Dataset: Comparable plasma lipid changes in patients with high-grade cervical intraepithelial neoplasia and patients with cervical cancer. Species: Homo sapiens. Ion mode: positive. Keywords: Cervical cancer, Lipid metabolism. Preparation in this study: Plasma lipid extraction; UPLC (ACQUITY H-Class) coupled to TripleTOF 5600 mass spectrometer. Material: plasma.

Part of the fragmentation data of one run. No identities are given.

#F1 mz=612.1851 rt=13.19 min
357.062=9.66
612.183=94.68
612.193=100.00

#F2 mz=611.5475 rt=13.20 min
221.082=3.11
355.070=6.21
356.075=6.21
611.540=100.00
611.551=70.80

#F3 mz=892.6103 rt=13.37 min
329.196=5.62
807.595=11.24
892.616=100.00

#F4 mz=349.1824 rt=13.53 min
59.062=4.44
349.184=100.00

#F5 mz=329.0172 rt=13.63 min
98.982=21.52
98.987=35.42
174.984=21.52
174.988=49.29
174.996=42.35
176.984=28.46
250.992=21.52
252.988=49.29
252.995=85.39
329.016=100.00

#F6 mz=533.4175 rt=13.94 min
143.015=15.30
330.209=15.30
330.222=15.30
515.411=7.84
516.403=76.88
516.412=100.00
516.428=73.50
533.409=23.14
533.416=26.88
533.423=57.84

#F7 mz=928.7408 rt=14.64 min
870.669=18.64
870.681=32.28
870.710=27.73
928.738=71.83
928.747=100.00

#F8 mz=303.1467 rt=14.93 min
59.062=5.44
220.968=10.87
242.987=10.87
303.144=77.73
303.149=100.00

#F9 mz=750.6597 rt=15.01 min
750.491=14.22
750.522=18.81
750.537=23.39
750.576=18.81
750.618=28.44
750.638=80.71
750.653=100.00
750.665=71.58
750.676=66.50
750.692=27.98

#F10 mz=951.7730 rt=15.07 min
59.064=2.69
951.762=84.62
951.775=90.04
951.783=100.00

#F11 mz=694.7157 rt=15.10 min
59.061=15.58
676.647=10.05
692.562=10.05
694.713=100.00
694.724=99.52

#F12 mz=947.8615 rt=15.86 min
59.060=5.28
59.071=5.28
947.850=62.26
947.863=100.00

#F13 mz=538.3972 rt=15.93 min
505.125=7.60
521.130=23.19
521.443=7.98
538.391=100.00
538.397=99.59
538.404=91.25

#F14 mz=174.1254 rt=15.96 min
86.059=8.13
132.066=8.13
132.079=8.13
132.087=12.19
174.122=53.66
174.126=100.00

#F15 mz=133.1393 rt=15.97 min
58.065=6.99
58.071=6.99
86.095=13.98
86.101=13.98
87.000=6.99
87.096=35.65
87.102=35.65
87.107=21.67
133.140=100.00

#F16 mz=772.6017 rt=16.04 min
755.581=8.93
772.597=82.16
772.605=100.00

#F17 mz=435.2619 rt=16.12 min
59.060=9.34
162.004=9.34
179.030=9.34
377.129=9.34
435.265=100.00

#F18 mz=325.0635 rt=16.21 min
324.059=24.30
324.993=28.98
325.059=66.36
325.067=100.00
325.074=100.00
325.151=28.98
325.156=33.64
325.166=38.31
325.204=33.64
325.220=33.64

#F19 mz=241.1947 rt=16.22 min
139.995=18.65
163.997=12.54
180.976=18.65
181.020=100.00
181.024=49.85
181.028=56.25
182.993=18.65
241.193=28.12

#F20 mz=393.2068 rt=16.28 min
59.060=7.84
149.023=12.16
150.025=16.08
151.027=12.16
168.035=7.84
280.160=7.84
281.166=7.84
393.202=100.00

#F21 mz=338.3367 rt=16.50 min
59.063=100.00
59.069=69.08
60.057=12.12
60.063=12.12
60.073=12.12
60.086=12.12
88.109=12.12
254.192=18.79
255.153=12.12
338.339=61.80

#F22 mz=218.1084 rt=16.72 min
59.067=8.16
98.970=8.16
98.977=8.16
158.010=54.30
158.013=100.00
158.020=37.55
159.015=16.74
218.109=28.98

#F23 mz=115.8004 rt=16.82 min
72.082=5.73
72.087=3.34
74.099=100.00

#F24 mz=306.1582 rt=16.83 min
88.113=4.90
289.265=9.80
306.155=100.00
306.160=85.30

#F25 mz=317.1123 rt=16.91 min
256.968=10.31
300.295=10.31
317.110=100.00
317.115=68.55

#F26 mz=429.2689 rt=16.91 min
59.064=30.39
429.270=100.00

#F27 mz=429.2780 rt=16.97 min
59.061=30.38
59.069=19.60
173.033=19.60
429.279=100.00

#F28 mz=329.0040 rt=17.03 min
98.987=50.82
174.988=100.00
174.996=67.18
176.992=50.82
250.997=83.59
251.001=83.59
252.988=67.18
253.004=67.18

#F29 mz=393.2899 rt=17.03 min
59.068=17.86
149.018=17.86
149.023=36.60
150.022=27.69
150.027=36.60
151.036=27.69
169.042=27.69
393.287=73.21
393.293=100.00

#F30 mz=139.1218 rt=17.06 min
56.058=2.51
56.084=2.51
97.073=13.06
97.076=13.06
139.120=66.85
139.125=100.00

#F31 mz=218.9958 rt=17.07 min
59.060=16.31
98.977=21.74
98.981=21.74
158.993=21.74
158.997=21.74
159.034=21.74
160.946=21.74
177.980=28.27
218.992=66.31
218.998=100.00

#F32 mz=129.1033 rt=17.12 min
69.069=9.34
83.086=9.34
84.082=9.34
87.051=28.98
87.055=38.31
87.059=28.98
111.118=14.01
112.078=9.34
129.100=100.00
129.103=71.97

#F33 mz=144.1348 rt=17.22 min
59.060=13.99
59.066=13.99
60.044=13.99
60.086=6.99
74.059=6.99
82.948=6.99
83.054=6.99
102.089=28.68
102.092=21.67
144.136=100.00

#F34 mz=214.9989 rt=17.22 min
59.063=38.60
127.113=27.71
131.076=16.85
156.957=16.85
157.029=16.85
173.093=16.85
173.123=10.87
173.128=22.28
214.999=55.42
215.003=100.00

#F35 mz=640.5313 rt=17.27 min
303.154=8.93
640.522=50.00
640.533=100.00

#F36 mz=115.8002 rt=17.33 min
72.082=4.69
74.098=100.00

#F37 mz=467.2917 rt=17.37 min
183.020=21.74
467.292=100.00

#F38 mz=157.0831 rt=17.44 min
86.099=10.87
97.993=10.87
98.977=28.27
115.084=10.87
139.923=10.87
157.084=100.00

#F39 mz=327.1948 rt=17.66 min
98.984=30.83
174.990=100.00
174.996=45.87
250.999=84.20
251.006=84.20

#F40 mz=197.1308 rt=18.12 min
113.032=9.34
113.035=14.49
152.923=9.34
155.070=9.34
155.079=19.15
197.129=100.00

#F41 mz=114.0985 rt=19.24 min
55.026=23.81
55.061=23.81
56.056=23.81
68.047=23.81
72.045=23.81
79.053=23.81
79.065=23.81
85.080=23.81
86.062=23.81
114.099=100.00

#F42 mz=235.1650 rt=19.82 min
101.061=10.81
179.113=10.81
193.112=10.81
216.956=10.81
217.046=10.81
217.148=10.81
217.198=10.81
235.165=100.00
